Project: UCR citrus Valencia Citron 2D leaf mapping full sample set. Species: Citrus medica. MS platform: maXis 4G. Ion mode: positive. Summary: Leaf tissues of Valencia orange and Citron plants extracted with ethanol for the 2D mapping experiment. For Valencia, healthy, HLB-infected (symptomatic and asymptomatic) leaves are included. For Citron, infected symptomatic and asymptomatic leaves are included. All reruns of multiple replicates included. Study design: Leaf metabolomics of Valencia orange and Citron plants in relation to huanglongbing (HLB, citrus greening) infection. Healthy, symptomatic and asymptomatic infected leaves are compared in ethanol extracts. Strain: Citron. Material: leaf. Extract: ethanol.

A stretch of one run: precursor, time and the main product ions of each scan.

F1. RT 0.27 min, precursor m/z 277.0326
97.0235 , 6
116.0720 , 10
135.0475 , 7
147.0443 , 5
147.9945 , 6
160.0896 , 10
180.1107 , 8
187.0921 , 6
189.0163 , 6
191.0766 , 6
207.0547 , 6
231.0296 , 6
240.0998 , 8
277.0317 , 100

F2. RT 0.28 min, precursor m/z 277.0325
85.0201 , 7
144.1017 , 8
157.0442 , 10
160.0942 , 8
180.1329 , 9
186.0479 , 7
188.9752 , 8
223.0394 , 8
241.0751 , 10
245.0429 , 7
253.0380 , 9
270.1496 , 8
275.0688 , 12
277.0315 , 100

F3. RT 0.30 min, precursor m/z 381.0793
116.0698 , 17
156.0698 , 3
191.0228 , 3
208.0445 , 5
271.0636 , 3
275.0746 , 3
279.0855 , 3
287.0802 , 4
303.0598 , 3
378.7231 , 3
379.0585 , 4
379.0841 , 4
379.1071 , 4
381.0799 , 100

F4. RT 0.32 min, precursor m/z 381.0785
116.0694 , 50
172.9446 , 6
181.0387 , 5
201.0028 , 6
203.0473 , 8
235.0330 , 6
247.0634 , 8
263.1277 , 6
293.0824 , 6
298.9975 , 6
333.0442 , 8
363.0775 , 7
379.1437 , 8
381.0755 , 100

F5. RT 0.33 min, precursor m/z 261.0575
100.9895 , 7
116.0736 , 7
122.0238 , 12
129.1010 , 6
143.9737 , 6
174.0008 , 9
185.0150 , 9
202.0273 , 6
230.0332 , 10
234.0571 , 7
243.0495 , 19
244.0462 , 6
245.0834 , 7
261.0551 , 100

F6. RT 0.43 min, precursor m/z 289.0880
114.9716 , 14
127.0387 , 13
170.0560 , 11
197.9066 , 11
220.0419 , 12
227.0122 , 10
244.1408 , 13
246.8938 , 15
264.9789 , 6
265.7366 , 8
266.9807 , 15
282.8935 , 8
289.0905 , 100

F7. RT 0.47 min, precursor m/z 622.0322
112.0377 , 10
126.0111 , 9
184.9616 , 9
208.1197 , 9
212.9238 , 9
233.9833 , 9
246.9694 , 9
247.9283 , 10
270.9659 , 13
331.9783 , 10
350.4073 , 9
477.4372 , 13
492.0941 , 9
622.0282 , 100

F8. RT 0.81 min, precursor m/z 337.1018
116.0021 , 91
121.0264 , 74
151.1022 , 97
171.9310 , 79
173.9591 , 68
196.9574 , 85
219.0435 , 71
221.0062 , 94
239.1954 , 100
285.1771 , 88
317.9485 , 82
324.9740 , 94
335.2272 , 91
335.3295 , 71

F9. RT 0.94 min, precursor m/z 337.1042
105.0351 , 8
147.0415 , 10
155.0654 , 9
156.8864 , 8
157.0370 , 10
188.0011 , 14
215.0214 , 8
228.9611 , 11
241.0177 , 14
316.9459 , 10
321.8912 , 10
321.9986 , 9
330.8626 , 7
337.1073 , 100

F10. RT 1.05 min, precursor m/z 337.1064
84.0409 , 15
113.0720 , 17
189.9430 , 21
209.0917 , 9
217.0578 , 9
218.8672 , 10
253.9279 , 12
270.9502 , 11
279.0139 , 13
296.0138 , 13
301.1113 , 12
313.0071 , 13
334.9019 , 9
337.1065 , 100

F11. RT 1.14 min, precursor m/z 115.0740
90.9412 , 7
93.0373 , 4
97.0631 , 62
98.8699 , 4
100.9425 , 11
108.9505 , 5
115.0746 , 100

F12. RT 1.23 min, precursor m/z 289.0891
99.0444 , 11
127.0398 , 9
138.0680 , 6
194.1094 , 8
206.0964 , 8
215.0210 , 12
225.9830 , 10
231.0494 , 8
233.1300 , 8
234.9750 , 7
243.0437 , 28
266.9913 , 7
271.0797 , 13
289.0890 , 100

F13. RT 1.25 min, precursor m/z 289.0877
113.9650 , 9
124.9888 , 8
127.0374 , 11
147.0379 , 7
148.0511 , 6
168.0485 , 7
197.8895 , 6
213.0958 , 7
231.0492 , 16
243.0505 , 15
252.1797 , 7
285.0412 , 7
287.0700 , 7
289.0902 , 100

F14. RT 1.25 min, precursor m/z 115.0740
75.0276 , 7
90.9451 , 14
90.9986 , 10
97.0421 , 8
97.0639 , 54
100.9365 , 6
115.0756 , 100

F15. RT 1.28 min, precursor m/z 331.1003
122.0988 , 9
136.0239 , 6
147.0449 , 12
149.0615 , 7
154.9372 , 6
167.0609 , 6
200.8316 , 6
233.0251 , 7
256.1336 , 6
285.0113 , 6
295.9552 , 7
298.6729 , 6
319.0281 , 6
331.0980 , 100

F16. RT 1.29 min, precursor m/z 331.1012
86.1109 , 8
129.1171 , 7
137.0438 , 7
147.0408 , 6
149.0599 , 11
194.9016 , 6
219.9675 , 6
245.1544 , 6
252.0851 , 6
287.1078 , 10
298.0571 , 7
313.1322 , 10
324.1932 , 7
331.1005 , 100

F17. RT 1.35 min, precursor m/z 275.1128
129.0999 , 9
130.9956 , 6
144.1017 , 12
148.0973 , 6
150.9783 , 9
153.0181 , 8
174.9703 , 6
219.0130 , 10
227.0799 , 10
231.0831 , 5
246.1725 , 10
246.8770 , 7
259.0580 , 9
275.1090 , 100

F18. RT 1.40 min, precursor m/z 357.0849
92.0572 , 8
103.0263 , 6
107.0490 , 9
119.0442 , 24
133.0470 , 7
147.0188 , 6
147.0444 , 100
149.0508 , 8
180.9876 , 7
195.0745 , 15
245.0044 , 6
251.1253 , 6
260.1999 , 6
320.1345 , 12

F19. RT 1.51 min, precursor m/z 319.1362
102.0903 , 11
171.0998 , 23
177.0551 , 9
225.1178 , 10
252.0297 , 8
254.1010 , 8
259.8757 , 6
261.1214 , 8
316.6728 , 7
317.1190 , 17
319.1323 , 100

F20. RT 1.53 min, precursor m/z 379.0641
147.0439 , 37
169.0275 , 8
195.0970 , 8
198.0856 , 9
201.9430 , 10
215.1282 , 11
218.1183 , 7
230.9454 , 9
233.0295 , 59
233.0575 , 8
235.0303 , 12
293.0052 , 12
344.0548 , 11
379.0675 , 100

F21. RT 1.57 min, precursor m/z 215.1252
123.0809 , 10
215.1230 , 100

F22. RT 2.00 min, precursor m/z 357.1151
137.0574 , 15
147.0400 , 11
147.0547 , 9
158.9964 , 9
179.0582 , 9
189.0827 , 7
212.0991 , 7
227.0533 , 7
233.0238 , 8
269.0040 , 9
271.1149 , 11
313.1229 , 8
343.0061 , 11
357.1157 , 100

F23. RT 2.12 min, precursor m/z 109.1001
98.5107 , 34
109.1012 , 100

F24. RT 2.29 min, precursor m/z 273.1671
135.0787 , 8
176.0158 , 10
188.1026 , 11
225.0152 , 4
233.0194 , 8
234.9471 , 5
248.8615 , 7
271.1477 , 19
273.1635 , 100

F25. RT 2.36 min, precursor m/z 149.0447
98.0312 , 28
149.0441 , 100

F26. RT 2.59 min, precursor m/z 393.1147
123.0433 , 9
129.0170 , 9
147.0421 , 14
148.9970 , 8
162.0674 , 9
175.1322 , 8
199.0314 , 11
205.0849 , 8
308.1245 , 8
324.2990 , 8
349.1203 , 14
391.1308 , 13
391.2302 , 6
393.1141 , 100

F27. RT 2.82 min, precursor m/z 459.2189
158.9949 , 5
175.1487 , 5
215.0531 , 5
239.0876 , 41
241.1033 , 100
242.1056 , 20
243.1132 , 9
263.0758 , 8
267.2167 , 7
315.1165 , 4
353.0414 , 5
397.0197 , 6
401.2075 , 5
457.2190 , 5

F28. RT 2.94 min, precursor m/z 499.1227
91.0534 , 4
119.0472 , 12
120.0439 , 5
129.1245 , 3
136.9081 , 4
146.0504 , 5
147.0426 , 100
148.0420 , 6
148.0643 , 7
195.0656 , 4
275.1534 , 5
293.0757 , 12
294.0884 , 6
309.0379 , 4

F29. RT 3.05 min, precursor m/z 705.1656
125.0279 , 9
147.0433 , 100
148.0438 , 10
188.1010 , 8
189.0674 , 8
193.9887 , 7
213.0911 , 12
243.0203 , 10
286.9923 , 8
304.1176 , 8
317.0618 , 9
469.1460 , 8
477.1347 , 9
481.1045 , 10

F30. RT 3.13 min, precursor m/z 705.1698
109.0886 , 9
119.0455 , 11
147.0437 , 100
189.0393 , 14
201.0122 , 8
201.1524 , 8
219.1757 , 8
247.0260 , 9
250.0648 , 9
341.0104 , 8
383.0320 , 9
433.8801 , 9
606.0303 , 9
640.3254 , 9
